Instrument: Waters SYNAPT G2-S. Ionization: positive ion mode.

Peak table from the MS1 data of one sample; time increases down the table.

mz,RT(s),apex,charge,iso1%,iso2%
345.025,1093,1.5e2,-,-,-
291.136,1093,2.3e2,-,-,-
492.281,1093,2.0e2,-,-,-
325.211,1094,2.1e2,-,-,-
171.113,1094,1.9e2,-,-,-
244.644,1094,1.6e2,-,-,-
183.174,1094,1.5e2,-,-,-
194.117,1095,1.9e2,-,-,-
344.251,1095,1.5e2,-,-,-
199.180,1095,2.4e2,-,-,-
171.148,1096,2.4e2,-,-,-
325.213,1098,1.4e2,-,-,-
367.263,1098,1.7e2,-,-,-
477.260,1098,1.5e2,-,-,-
301.282,1098,1.5e2,-,-,-
59.061,1099,1.5e2,-,-,-
344.309,1100,1.6e2,-,-,-
125.108,1100,1.8e2,-,-,-
513.309,1100,1.7e2,-,-,-
344.254,1100,1.6e2,-,-,-
199.181,1101,1.4e2,-,-,-
159.970,1101,1.8e2,-,-,-
446.263,1101,1.7e2,-,-,-
256.965,1101,2.0e2,-,-,-
367.264,1102,2.2e2,-,-,-
143.019,1102,1.5e2,-,-,-
463.249,1102,1.5e2,-,-,-
129.103,1103,1.9e2,-,-,-
331.212,1103,1.9e2,-,-,-
286.212,1104,1.4e2,-,-,-
325.214,1104,1.8e2,-,-,-
155.974,1104,1.5e2,-,-,-
157.974,1104,2.7e2,-,-,-
786.228,1104,1.5e2,-,-,-
286.210,1105,2.0e2,-,-,-
448.251,1105,2.4e2,-,-,-
492.279,1105,2.7e2,-,-,-
344.308,1105,2.3e2,-,-,-
183.173,1106,2.1e2,-,-,-
187.126,1106,1.6e2,-,-,-
